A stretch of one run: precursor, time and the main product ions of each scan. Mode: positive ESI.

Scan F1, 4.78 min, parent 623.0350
m/z 125.995 / 11; 151.006 / 12; 188.009 / 16; 206.974 / 11; 207.986 / 11; 243.943 / 11; 245.997 / 14; 248.991 / 14; 269.929 / 12; 270.001 / 10; 285.151 / 10; 290.011 / 10; 291.936 / 11; 293.922 / 10; 311.960 / 16; 336.980 / 10; 351.970 / 16; 369.246 / 10; 393.973 / 22; 411.978 / 11; 413.976 / 25; 414.980 / 10; 415.982 / 19; 455.988 / 43; 475.997 / 28; 477.012 / 12; 477.990 / 39; 498.008 / 10; 521.015 / 18; 525.157 / 10; 540.007 / 100; 541.008 / 18; 553.093 / 12; 558.015 / 37; 566.033 / 10; 623.033 / 80.

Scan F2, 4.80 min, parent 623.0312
m/z 122.992 / 10; 207.966 / 10; 247.996 / 9; 249.062 / 13; 259.925 / 10; 269.943 / 9; 270.017 / 9; 270.925 / 10; 273.987 / 10; 288.933 / 10; 316.956 / 11; 330.021 / 9; 331.985 / 10; 333.947 / 9; 349.973 / 15; 351.967 / 13; 381.003 / 9; 393.969 / 11; 395.980 / 11; 415.973 / 16; 431.684 / 9; 435.969 / 10; 455.987 / 23; 472.058 / 9; 475.995 / 29; 477.012 / 11; 477.996 / 26; 540.007 / 96; 541.010 / 25; 542.010 / 10; 558.017 / 37; 560.024 / 12; 590.303 / 9; 600.981 / 10; 618.396 / 10; 623.031 / 100.

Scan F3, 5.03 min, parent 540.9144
m/z 153.001 / 29; 153.030 / 9; 181.066 / 9; 182.075 / 10; 186.891 / 9; 200.956 / 9; 202.954 / 16; 210.070 / 27; 211.081 / 11; 230.039 / 10; 256.020 / 17; 273.800 / 11; 274.025 / 11; 290.988 / 11; 297.113 / 9; 299.111 / 17; 306.116 / 12; 325.139 / 9; 337.144 / 9; 351.216 / 9; 352.949 / 94; 353.956 / 29; 354.946 / 100; 355.948 / 13; 366.976 / 9; 379.035 / 88; 380.036 / 48; 380.068 / 12; 381.033 / 44; 382.035 / 32; 442.100 / 9; 444.928 / 20; 449.036 / 9; 458.948 / 9; 538.915 / 18; 540.911 / 42.

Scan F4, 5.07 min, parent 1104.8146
m/z 311.665 / 9; 356.969 / 9; 369.280 / 8; 376.951 / 7; 378.940 / 15; 394.957 / 12; 397.953 / 9; 450.431 / 12; 476.408 / 7; 482.942 / 16; 483.939 / 8; 503.242 / 9; 520.344 / 7; 538.298 / 8; 540.911 / 34; 541.919 / 12; 542.914 / 55; 543.919 / 9; 544.911 / 13; 545.141 / 10; 558.956 / 10; 559.964 / 8; 560.902 / 23; 561.017 / 8; 562.895 / 100; 563.910 / 36; 563.963 / 8; 564.615 / 8; 564.898 / 75; 565.898 / 26; 565.936 / 9; 567.149 / 7; 567.201 / 8; 581.922 / 13; 582.980 / 8; 584.954 / 8.

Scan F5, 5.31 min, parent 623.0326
m/z 47.029 / 12; 125.095 / 11; 125.996 / 11; 182.958 / 18; 189.964 / 20; 192.950 / 10; 231.906 / 11; 232.845 / 14; 266.910 / 12; 274.938 / 12; 291.941 / 42; 307.949 / 11; 313.949 / 12; 331.962 / 12; 333.954 / 12; 353.956 / 15; 393.968 / 37; 395.970 / 12; 413.980 / 17; 415.970 / 28; 433.983 / 22; 443.221 / 11; 455.989 / 28; 457.984 / 13; 475.994 / 12; 476.991 / 11; 477.991 / 65; 479.024 / 13; 540.008 / 79; 541.007 / 21; 542.114 / 12; 558.018 / 36; 559.019 / 23; 574.854 / 11; 620.904 / 14; 623.033 / 100.

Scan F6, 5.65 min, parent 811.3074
m/z 86.097 / 8; 116.073 / 6; 178.896 / 5; 191.099 / 6; 233.185 / 6; 247.192 / 5; 249.102 / 4; 254.201 / 4; 267.092 / 6; 289.031 / 5; 293.104 / 4; 360.206 / 4; 366.131 / 7; 372.722 / 7; 401.299 / 4; 409.165 / 12; 410.172 / 4; 425.140 / 100; 426.142 / 34; 427.137 / 14; 428.144 / 10; 428.275 / 5; 454.359 / 5; 458.019 / 5; 469.263 / 7; 483.117 / 11; 503.139 / 7; 511.175 / 5; 522.813 / 5; 525.790 / 5; 598.362 / 6; 618.168 / 4; 645.750 / 5; 646.918 / 5; 692.243 / 6; 772.083 / 5.

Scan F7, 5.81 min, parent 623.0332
m/z 77.986 / 12; 84.083 / 15; 120.077 / 13; 123.999 / 12; 246.917 / 11; 248.913 / 13; 268.999 / 13; 269.941 / 20; 274.942 / 14; 282.280 / 28; 286.949 / 12; 288.980 / 16; 289.942 / 15; 291.943 / 12; 292.938 / 12; 300.322 / 11; 319.276 / 15; 322.003 / 11; 331.952 / 20; 333.960 / 12; 350.977 / 12; 386.243 / 11; 393.968 / 26; 414.968 / 12; 425.211 / 12; 433.978 / 15; 435.985 / 20; 478.002 / 59; 520.511 / 13; 540.004 / 95; 541.010 / 14; 558.017 / 31; 559.028 / 16; 620.992 / 20; 621.416 / 12; 623.031 / 100.

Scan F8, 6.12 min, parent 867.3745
m/z 109.099 / 3; 113.007 / 3; 133.065 / 3; 173.118 / 4; 201.134 / 3; 201.879 / 4; 240.093 / 3; 304.044 / 5; 304.755 / 3; 313.274 / 3; 344.159 / 4; 352.402 / 3; 361.313 / 4; 368.650 / 4; 390.942 / 4; 405.264 / 4; 436.152 / 3; 437.199 / 16; 438.205 / 6; 448.830 / 3; 453.170 / 100; 453.280 / 4; 453.339 / 3; 454.173 / 28; 454.423 / 3; 455.171 / 23; 456.185 / 3; 456.905 / 3; 594.285 / 4; 604.534 / 3; 605.566 / 3; 641.283 / 3; 765.195 / 3; 776.985 / 3; 789.972 / 3; 827.083 / 3.

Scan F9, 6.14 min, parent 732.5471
m/z 117.091 / 52; 120.075 / 14; 129.086 / 10; 136.081 / 11; 149.010 / 10; 151.011 / 10; 172.107 / 12; 173.116 / 12; 175.133 / 20; 184.076 / 25; 233.176 / 13; 234.170 / 9; 236.234 / 14; 265.179 / 12; 289.204 / 11; 292.217 / 9; 292.240 / 10; 313.351 / 10; 316.282 / 10; 321.162 / 10; 332.032 / 10; 369.287 / 14; 407.287 / 11; 408.314 / 12; 410.716 / 11; 416.233 / 9; 425.298 / 10; 437.196 / 100; 438.202 / 30; 439.194 / 12; 439.262 / 12; 465.346 / 11; 472.922 / 11; 582.011 / 11; 589.511 / 9; 603.142 / 11.

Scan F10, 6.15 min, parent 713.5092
m/z 95.093 / 6; 117.087 / 6; 118.095 / 6; 119.091 / 5; 135.102 / 6; 149.024 / 5; 149.133 / 5; 158.088 / 6; 172.990 / 5; 175.133 / 7; 190.901 / 6; 210.197 / 5; 233.174 / 5; 277.119 / 5; 280.265 / 22; 281.274 / 5; 282.282 / 18; 283.283 / 9; 296.127 / 5; 297.295 / 6; 299.307 / 100; 300.311 / 27; 300.353 / 5; 301.163 / 6; 368.051 / 5; 407.307 / 5; 437.192 / 11; 451.216 / 5; 461.202 / 5; 489.122 / 5; 569.604 / 6; 575.502 / 8; 615.290 / 5; 639.020 / 6; 693.316 / 5; 713.502 / 5.

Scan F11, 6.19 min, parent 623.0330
m/z 123.122 / 12; 125.996 / 12; 141.065 / 12; 155.033 / 17; 185.134 / 11; 200.141 / 12; 203.994 / 13; 204.973 / 11; 206.975 / 12; 227.142 / 10; 232.130 / 10; 245.937 / 11; 248.914 / 12; 274.925 / 12; 282.054 / 10; 289.948 / 11; 309.954 / 11; 311.001 / 18; 324.149 / 20; 352.021 / 11; 361.281 / 15; 374.982 / 12; 393.972 / 12; 412.000 / 12; 413.978 / 14; 415.973 / 51; 455.986 / 14; 475.991 / 13; 477.991 / 34; 478.995 / 18; 540.012 / 77; 541.005 / 13; 558.019 / 18; 558.153 / 12; 602.030 / 12; 623.032 / 100.

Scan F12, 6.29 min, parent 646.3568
m/z 84.071 / 13; 87.046 / 13; 96.922 / 11; 126.104 / 10; 127.041 / 13; 157.080 / 10; 162.080 / 30; 163.086 / 11; 173.014 / 12; 175.138 / 12; 209.830 / 14; 222.240 / 12; 226.172 / 9; 239.240 / 10; 242.288 / 12; 251.035 / 11; 272.174 / 9; 283.017 / 10; 298.159 / 10; 313.277 / 100; 314.284 / 34; 315.105 / 27; 315.145 / 12; 315.282 / 25; 325.324 / 18; 335.223 / 11; 353.235 / 12; 369.150 / 12; 433.291 / 10; 458.163 / 9; 460.020 / 13; 489.130 / 11; 498.127 / 11; 592.957 / 13; 613.240 / 11; 646.347 / 10.

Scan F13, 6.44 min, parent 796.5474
m/z 118.069 / 40; 166.988 / 44; 175.132 / 71; 184.074 / 56; 234.179 / 42; 263.137 / 58; 281.124 / 33; 297.185 / 42; 396.206 / 35; 399.267 / 33; 437.186 / 45; 464.294 / 31; 471.142 / 42; 471.811 / 54; 482.235 / 32; 486.246 / 31; 495.163 / 45; 548.236 / 41; 554.201 / 29; 554.248 / 38; 570.074 / 41; 574.992 / 30; 580.295 / 30; 606.544 / 29; 609.009 / 37; 623.100 / 40; 653.553 / 43; 664.007 / 30; 699.269 / 43; 736.474 / 33; 739.660 / 29; 759.086 / 47; 792.554 / 30; 794.369 / 35; 794.452 / 34; 796.542 / 100.

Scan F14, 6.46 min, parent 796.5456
m/z 86.097 / 21; 149.131 / 16; 167.029 / 18; 175.154 / 14; 175.172 / 15; 233.076 / 18; 242.149 / 16; 294.058 / 14; 296.870 / 16; 297.178 / 16; 299.104 / 18; 305.209 / 22; 309.227 / 20; 342.870 / 18; 356.301 / 21; 357.206 / 16; 367.197 / 16; 383.202 / 22; 443.187 / 19; 477.850 / 18; 481.319 / 15; 494.253 / 20; 495.203 / 17; 496.403 / 16; 497.249 / 13; 575.521 / 16; 631.165 / 15; 653.025 / 13; 673.863 / 18; 703.935 / 14; 722.483 / 18; 729.993 / 14; 748.335 / 17; 756.329 / 19; 793.383 / 14; 796.549 / 100.

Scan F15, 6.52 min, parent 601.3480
m/z 89.058 / 4; 91.045 / 5; 93.941 / 3; 125.102 / 3; 133.963 / 4; 163.147 / 4; 197.131 / 3; 202.108 / 3; 235.867 / 5; 248.996 / 3; 265.004 / 4; 265.266 / 3; 277.860 / 3; 282.282 / 10; 292.200 / 3; 297.281 / 3; 316.155 / 4; 321.204 / 3; 322.150 / 3; 322.199 / 3; 322.275 / 17; 323.161 / 100; 323.212 / 3; 323.275 / 5; 324.164 / 36; 325.167 / 4; 326.934 / 4; 327.228 / 4; 339.289 / 10; 340.292 / 5; 353.137 / 3; 361.180 / 3; 399.132 / 3; 462.304 / 4; 469.276 / 3; 540.297 / 4.

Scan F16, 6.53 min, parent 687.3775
m/z 91.100 / 9; 97.106 / 10; 149.136 / 9; 164.929 / 11; 261.270 / 10; 282.294 / 13; 283.287 / 11; 296.288 / 10; 301.356 / 10; 318.141 / 11; 322.274 / 10; 323.150 / 18; 325.313 / 10; 335.152 / 18; 338.236 / 13; 339.338 / 11; 343.325 / 9; 353.167 / 42; 353.238 / 12; 353.302 / 14; 354.160 / 11; 365.315 / 10; 373.163 / 11; 375.344 / 9; 409.191 / 100; 410.199 / 37; 410.305 / 11; 411.190 / 19; 450.225 / 9; 475.216 / 9; 549.224 / 10; 551.495 / 11; 559.318 / 12; 573.306 / 9; 595.324 / 19; 653.378 / 13.

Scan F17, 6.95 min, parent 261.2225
m/z 69.047 / 12; 84.080 / 15; 89.042 / 10; 92.078 / 15; 93.072 / 13; 104.053 / 12; 105.075 / 11; 107.088 / 15; 112.993 / 6; 116.064 / 7; 117.067 / 9; 131.007 / 16; 131.084 / 9; 136.933 / 16; 146.062 / 18; 147.071 / 29; 148.069 / 12; 161.132 / 13; 167.147 / 12; 174.069 / 10; 175.063 / 100; 176.068 / 38; 188.072 / 22; 189.082 / 13; 193.072 / 13; 203.177 / 8; 215.133 / 10.

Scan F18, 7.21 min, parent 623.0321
m/z 89.062 / 22; 95.085 / 14; 169.096 / 14; 186.980 / 14; 188.956 / 16; 199.129 / 15; 288.933 / 15; 310.310 / 14; 311.953 / 15; 321.242 / 59; 322.251 / 24; 325.210 / 18; 331.958 / 15; 351.963 / 15; 352.942 / 15; 354.952 / 15; 356.222 / 18; 371.959 / 15; 393.972 / 26; 394.967 / 20; 395.969 / 25; 415.972 / 36; 456.043 / 14; 456.992 / 21; 457.990 / 15; 476.003 / 15; 476.980 / 17; 477.991 / 30; 495.013 / 15; 505.269 / 15; 540.008 / 100; 541.019 / 23; 558.015 / 43; 618.628 / 16; 620.368 / 16; 623.033 / 75.

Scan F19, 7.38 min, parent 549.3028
m/z 104.994 / 15; 111.042 / 13; 119.082 / 13; 129.105 / 11; 147.077 / 15; 149.029 / 13; 165.090 / 15; 176.992 / 12; 184.073 / 17; 201.137 / 16; 215.099 / 15; 217.067 / 14; 219.172 / 11; 233.115 / 26; 235.123 / 12; 239.142 / 14; 246.090 / 14; 265.292 / 13; 292.234 / 11; 293.241 / 11; 306.207 / 11; 323.239 / 11; 325.315 / 10; 367.327 / 10; 379.172 / 100; 379.224 / 12; 380.178 / 27; 397.197 / 13; 403.233 / 15; 404.228 / 10; 440.163 / 16; 445.262 / 11; 536.741 / 12; 547.339 / 10; 547.451 / 15; 549.305 / 18.

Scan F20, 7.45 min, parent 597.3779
m/z 89.062 / 14; 123.041 / 10; 133.085 / 14; 135.122 / 10; 164.926 / 10; 177.119 / 24; 190.169 / 12; 195.071 / 15; 197.137 / 10; 201.058 / 12; 203.033 / 10; 219.090 / 10; 221.116 / 12; 236.839 / 14; 261.032 / 10; 261.148 / 11; 270.096 / 13; 279.081 / 9; 285.135 / 9; 301.140 / 33; 301.226 / 19; 302.143 / 15; 313.112 / 10; 318.276 / 9; 319.225 / 100; 320.229 / 64; 321.231 / 10; 342.211 / 12; 347.157 / 10; 358.218 / 10; 390.106 / 12; 430.277 / 11; 527.259 / 11; 559.417 / 10; 577.388 / 15; 595.385 / 26.

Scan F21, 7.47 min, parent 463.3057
m/z 98.035 / 10; 101.029 / 8; 107.088 / 11; 141.018 / 9; 143.100 / 9; 162.130 / 10; 188.064 / 10; 199.097 / 11; 199.118 / 8; 203.112 / 8; 207.126 / 11; 214.087 / 8; 215.101 / 10; 237.182 / 10; 238.946 / 10; 243.090 / 8; 249.118 / 11; 263.121 / 8; 270.168 / 12; 276.134 / 8; 286.862 / 10; 314.285 / 8; 322.321 / 15; 332.235 / 18; 333.236 / 7; 337.161 / 15; 341.219 / 10; 370.167 / 11; 371.196 / 7; 372.220 / 8; 372.262 / 8; 405.228 / 9; 406.072 / 8; 430.710 / 8; 431.316 / 9; 463.303 / 100.

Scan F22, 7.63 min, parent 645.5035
m/z 97.067 / 9; 123.115 / 8; 133.087 / 9; 139.147 / 11; 153.134 / 8; 165.128 / 10; 171.141 / 14; 180.148 / 8; 187.108 / 9; 199.166 / 12; 213.154 / 8; 217.128 / 8; 261.221 / 8; 263.053 / 8; 288.197 / 8; 288.271 / 9; 302.099 / 9; 322.078 / 9; 323.263 / 14; 324.263 / 9; 330.382 / 9; 342.214 / 9; 343.229 / 15; 345.240 / 100; 346.242 / 29; 346.296 / 8; 347.216 / 10; 347.251 / 28; 347.318 / 13; 348.245 / 10; 348.257 / 8; 370.174 / 9; 379.215 / 14; 426.269 / 9; 533.140 / 9; 643.527 / 8.

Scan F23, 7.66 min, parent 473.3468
m/z 110.101 / 6; 122.061 / 7; 133.096 / 8; 137.061 / 6; 147.961 / 7; 149.062 / 6; 149.094 / 6; 158.061 / 7; 170.993 / 8; 176.968 / 9; 181.102 / 7; 184.175 / 7; 185.082 / 8; 213.075 / 7; 213.189 / 8; 217.123 / 7; 236.157 / 6; 244.269 / 7; 252.158 / 7; 257.128 / 5; 261.099 / 9; 264.276 / 6; 269.145 / 6; 281.144 / 9; 284.296 / 5; 321.286 / 6; 332.307 / 6; 337.019 / 6; 369.142 / 6; 371.138 / 5; 375.236 / 5; 382.366 / 5; 416.282 / 7; 471.323 / 7; 471.474 / 6; 473.342 / 100.

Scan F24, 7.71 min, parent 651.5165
m/z 109.092 / 3; 128.912 / 4; 184.076 / 9; 192.142 / 3; 223.094 / 3; 243.288 / 3; 250.915 / 3; 262.733 / 3; 263.249 / 4; 265.111 / 4; 269.093 / 3; 273.250 / 3; 282.264 / 4; 309.202 / 3; 321.242 / 20; 322.246 / 4; 322.327 / 4; 323.257 / 100; 324.262 / 28; 325.228 / 3; 331.000 / 4; 345.227 / 3; 346.249 / 4; 349.283 / 6; 350.298 / 6; 351.190 / 4; 351.252 / 59; 352.253 / 15; 352.289 / 6; 353.122 / 3; 355.194 / 9; 409.294 / 4; 445.332 / 3; 601.619 / 3; 603.253 / 3; 649.088 / 3.

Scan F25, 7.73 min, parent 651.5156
m/z 129.086 / 11; 151.109 / 10; 184.074 / 16; 207.118 / 12; 242.102 / 12; 243.087 / 10; 252.262 / 12; 264.270 / 25; 267.859 / 11; 278.089 / 13; 285.137 / 11; 292.760 / 16; 297.233 / 12; 305.154 / 12; 320.154 / 10; 320.819 / 11; 321.242 / 100; 322.244 / 29; 323.258 / 80; 324.218 / 12; 325.289 / 12; 328.192 / 11; 337.213 / 11; 341.314 / 12; 343.142 / 14; 350.282 / 12; 351.254 / 28; 354.378 / 10; 369.192 / 12; 376.251 / 10; 447.201 / 11; 584.536 / 11; 587.697 / 12; 632.453 / 14; 648.373 / 11; 649.392 / 12.

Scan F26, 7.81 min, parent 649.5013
m/z 111.048 / 2; 184.076 / 12; 264.274 / 3; 293.134 / 3; 321.241 / 100; 322.245 / 20; 323.248 / 3; 351.255 / 6; 352.256 / 3; 353.175 / 4; 355.188 / 2; 369.187 / 2; 370.177 / 2; 371.188 / 14; 372.197 / 5; 646.349 / 3; 646.425 / 2; 647.339 / 3; 647.421 / 2.

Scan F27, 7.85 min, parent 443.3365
m/z 95.087 / 9; 102.093 / 8; 103.055 / 8; 120.004 / 8; 120.080 / 7; 129.057 / 7; 134.096 / 7; 138.129 / 8; 150.133 / 7; 153.128 / 8; 179.112 / 7; 181.124 / 12; 182.096 / 6; 182.131 / 8; 221.086 / 8; 226.155 / 7; 237.118 / 10; 245.100 / 7; 246.146 / 7; 252.158 / 8; 253.188 / 8; 257.256 / 7; 283.124 / 8; 283.264 / 13; 296.312 / 7; 300.308 / 8; 305.891 / 7; 321.233 / 7; 329.285 / 7; 340.324 / 14; 341.321 / 20; 341.381 / 7; 344.167 / 7; 394.334 / 6; 441.369 / 7; 443.336 / 100.

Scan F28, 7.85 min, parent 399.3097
m/z 84.080 / 9; 97.106 / 11; 98.058 / 10; 101.067 / 7; 105.067 / 5; 117.073 / 6; 119.052 / 9; 124.123 / 8; 129.068 / 9; 133.106 / 7; 134.071 / 5; 135.127 / 7; 152.105 / 8; 157.103 / 7; 165.087 / 6; 184.073 / 6; 187.146 / 5; 189.142 / 9; 211.151 / 7; 213.129 / 7; 215.086 / 9; 233.155 / 6; 251.108 / 7; 264.271 / 8; 285.118 / 5; 293.091 / 9; 296.319 / 8; 310.942 / 8; 311.233 / 5; 343.229 / 5; 344.229 / 5; 355.210 / 7; 356.200 / 7; 378.872 / 5; 397.239 / 9; 399.310 / 100.

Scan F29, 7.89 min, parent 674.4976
m/z 136.116 / 3; 139.082 / 2; 155.116 / 3; 184.073 / 5; 227.106 / 3; 227.193 / 2; 239.044 / 3; 247.205 / 3; 264.123 / 5; 264.186 / 3; 275.091 / 3; 295.153 / 3; 298.190 / 3; 316.219 / 4; 317.234 / 2; 321.242 / 10; 322.241 / 6; 327.117 / 4; 343.161 / 3; 343.222 / 5; 344.227 / 4; 347.190 / 3; 351.258 / 4; 374.347 / 3; 375.202 / 5; 375.296 / 6; 376.198 / 3; 376.250 / 100; 377.141 / 3; 377.250 / 27; 377.874 / 2; 378.255 / 3; 401.085 / 2; 429.275 / 2; 469.319 / 2; 482.183 / 3.

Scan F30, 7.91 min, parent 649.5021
m/z 112.990 / 5; 144.036 / 4; 153.129 / 3; 170.111 / 3; 184.075 / 13; 217.117 / 4; 224.153 / 4; 264.299 / 3; 267.095 / 4; 290.757 / 4; 295.191 / 3; 311.264 / 4; 314.203 / 3; 321.137 / 3; 321.242 / 100; 322.245 / 20; 323.253 / 5; 323.259 / 4; 332.134 / 3; 345.241 / 4; 348.257 / 3; 349.270 / 4; 351.253 / 12; 352.208 / 4; 352.258 / 3; 353.227 / 3; 361.230 / 3; 372.196 / 4; 374.224 / 4; 393.250 / 4; 449.310 / 3; 587.359 / 4; 588.359 / 5; 589.454 / 3; 630.611 / 3; 634.470 / 4.

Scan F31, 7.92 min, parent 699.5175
m/z 151.104 / 5; 161.132 / 4; 184.075 / 67; 185.070 / 5; 185.104 / 4; 216.122 / 5; 221.142 / 5; 237.115 / 5; 286.095 / 4; 301.214 / 11; 315.233 / 5; 321.243 / 100; 322.246 / 14; 323.246 / 8; 325.899 / 5; 341.054 / 5; 343.223 / 8; 345.238 / 9; 355.294 / 6; 360.339 / 5; 368.207 / 5; 375.128 / 5; 376.252 / 12; 377.264 / 6; 393.371 / 5; 399.249 / 5; 401.092 / 5; 401.268 / 36; 402.275 / 18; 403.273 / 7; 403.337 / 4; 425.294 / 5; 473.320 / 4; 507.241 / 7; 542.175 / 5; 600.367 / 5.

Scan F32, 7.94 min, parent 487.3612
m/z 86.103 / 8; 110.064 / 7; 132.103 / 11; 135.005 / 9; 141.096 / 7; 145.949 / 7; 150.094 / 7; 191.080 / 6; 191.121 / 6; 192.004 / 10; 203.141 / 8; 211.090 / 9; 212.137 / 9; 218.199 / 8; 223.062 / 6; 226.154 / 9; 236.136 / 9; 264.122 / 8; 295.174 / 9; 302.244 / 10; 305.161 / 8; 316.325 / 6; 321.194 / 9; 339.397 / 8; 376.176 / 6; 378.195 / 5; 378.264 / 8; 385.252 / 7; 422.163 / 6; 425.277 / 9; 439.463 / 8; 442.334 / 5; 443.255 / 7; 484.893 / 6; 485.305 / 7; 487.364 / 100.

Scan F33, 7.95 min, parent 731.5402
m/z 80.947 / 3; 86.101 / 3; 104.101 / 2; 129.908 / 3; 139.140 / 3; 161.084 / 2; 178.121 / 2; 184.074 / 33; 217.906 / 2; 258.188 / 2; 265.014 / 2; 265.266 / 2; 319.131 / 3; 322.310 / 2; 333.214 / 2; 343.224 / 5; 367.323 / 3; 374.253 / 5; 374.285 / 2; 374.762 / 2; 375.299 / 6; 376.247 / 12; 376.309 / 3; 377.145 / 2; 377.268 / 100; 378.271 / 26; 379.276 / 3; 391.288 / 2; 401.270 / 3; 433.346 / 2; 438.222 / 2; 492.284 / 3; 531.276 / 3; 532.281 / 2; 727.422 / 4; 728.424 / 7.

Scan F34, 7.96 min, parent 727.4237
m/z 117.093 / 9; 135.123 / 10; 142.951 / 12; 199.171 / 10; 232.091 / 10; 248.143 / 10; 302.825 / 9; 308.741 / 9; 314.361 / 11; 315.105 / 27; 317.121 / 11; 332.362 / 10; 346.268 / 9; 351.210 / 15; 371.269 / 10; 375.296 / 17; 376.249 / 13; 376.326 / 13; 376.358 / 11; 377.267 / 100; 378.281 / 12; 401.264 / 14; 408.255 / 9; 425.280 / 12; 431.214 / 11; 435.312 / 20; 436.309 / 22; 465.182 / 11; 531.276 / 13; 533.293 / 15; 542.487 / 22; 581.370 / 30; 666.486 / 12; 725.503 / 10; 725.550 / 12; 727.423 / 59.

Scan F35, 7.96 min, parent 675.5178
m/z 85.091 / 9; 93.935 / 11; 115.039 / 9; 144.129 / 11; 156.200 / 10; 184.076 / 8; 197.154 / 8; 222.896 / 8; 262.010 / 7; 287.226 / 8; 319.248 / 8; 320.247 / 9; 321.242 / 100; 322.249 / 39; 323.240 / 19; 324.348 / 8; 326.155 / 9; 338.109 / 10; 346.172 / 13; 348.276 / 10; 351.208 / 8; 352.966 / 14; 355.990 / 8; 376.255 / 15; 376.292 / 11; 376.940 / 8; 377.264 / 45; 378.277 / 16; 379.280 / 9; 380.302 / 9; 385.245 / 8; 536.523 / 8; 547.037 / 9; 556.296 / 8; 615.367 / 11; 617.522 / 11.

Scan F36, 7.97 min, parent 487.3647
m/z 118.097 / 9; 122.966 / 10; 128.070 / 13; 135.123 / 11; 140.068 / 10; 147.048 / 9; 149.131 / 8; 159.070 / 14; 163.114 / 24; 164.106 / 13; 170.915 / 8; 184.083 / 15; 201.165 / 11; 209.148 / 8; 211.088 / 11; 212.236 / 9; 217.067 / 10; 218.126 / 10; 234.167 / 15; 241.865 / 11; 246.855 / 12; 259.243 / 10; 286.196 / 10; 289.140 / 12; 307.322 / 10; 309.255 / 9; 314.207 / 9; 339.305 / 9; 355.211 / 11; 375.283 / 9; 376.169 / 9; 421.237 / 9; 429.305 / 11; 482.398 / 8; 485.320 / 12; 487.361 / 100.

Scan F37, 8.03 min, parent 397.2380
m/z 84.084 / 28; 89.059 / 30; 93.072 / 35; 95.087 / 20; 105.072 / 33; 110.064 / 22; 114.054 / 26; 114.086 / 27; 116.035 / 27; 119.086 / 47; 120.093 / 34; 124.042 / 29; 127.107 / 26; 130.119 / 37; 135.120 / 26; 145.097 / 28; 161.094 / 32; 163.111 / 22; 165.052 / 22; 169.088 / 30; 171.118 / 25; 172.126 / 26; 191.146 / 27; 192.137 / 21; 221.116 / 20; 233.040 / 21; 259.205 / 31; 271.149 / 22; 285.114 / 64; 285.168 / 22; 287.125 / 24; 337.211 / 39; 356.185 / 28; 368.112 / 21; 395.227 / 28; 397.234 / 100.

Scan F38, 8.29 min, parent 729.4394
m/z 82.076 / 8; 153.053 / 7; 169.049 / 10; 184.075 / 36; 228.174 / 7; 233.088 / 7; 264.270 / 7; 265.285 / 7; 308.108 / 8; 315.106 / 18; 316.115 / 10; 317.106 / 7; 318.169 / 7; 329.144 / 9; 333.117 / 12; 339.250 / 7; 348.658 / 7; 363.176 / 10; 387.201 / 7; 403.269 / 7; 403.321 / 7; 419.231 / 11; 420.246 / 9; 437.326 / 17; 438.326 / 13; 531.278 / 12; 532.279 / 11; 583.394 / 23; 583.430 / 9; 584.389 / 8; 585.430 / 7; 590.562 / 10; 591.522 / 10; 685.431 / 16; 686.451 / 10; 729.439 / 100.

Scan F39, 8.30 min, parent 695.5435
m/z 95.087 / 3; 97.104 / 4; 105.071 / 3; 111.124 / 3; 159.102 / 3; 179.175 / 3; 212.099 / 3; 232.151 / 4; 250.195 / 3; 303.784 / 3; 313.270 / 4; 334.871 / 3; 351.157 / 3; 353.267 / 29; 354.265 / 4; 355.276 / 3; 362.301 / 3; 363.253 / 6; 363.317 / 5; 364.213 / 3; 365.267 / 100; 366.273 / 21; 367.270 / 7; 374.197 / 3; 385.174 / 3; 393.197 / 3; 447.407 / 3; 523.241 / 3; 523.491 / 3; 551.509 / 20; 552.501 / 3; 554.504 / 3; 578.535 / 3; 613.368 / 3; 693.402 / 4; 693.489 / 3.

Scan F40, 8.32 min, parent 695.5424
m/z 85.102 / 6; 95.089 / 6; 153.095 / 6; 167.070 / 6; 185.115 / 6; 235.090 / 6; 239.235 / 13; 283.288 / 6; 287.688 / 6; 313.225 / 6; 313.274 / 10; 335.286 / 6; 338.749 / 6; 353.264 / 21; 354.263 / 9; 355.296 / 8; 362.299 / 9; 363.148 / 7; 363.288 / 9; 365.269 / 100; 366.271 / 29; 369.239 / 7; 379.329 / 7; 391.194 / 7; 398.235 / 7; 427.292 / 7; 459.245 / 7; 477.307 / 6; 503.385 / 7; 523.205 / 7; 551.508 / 24; 552.512 / 12; 553.505 / 11; 624.004 / 7; 642.321 / 6; 693.568 / 6.

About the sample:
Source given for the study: Homo sapiens
Instrument: maXis
Preparation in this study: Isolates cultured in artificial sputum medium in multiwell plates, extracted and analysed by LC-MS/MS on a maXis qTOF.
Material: culture
Medium: artificial sputum medium
Study: CF Strains ASM Media
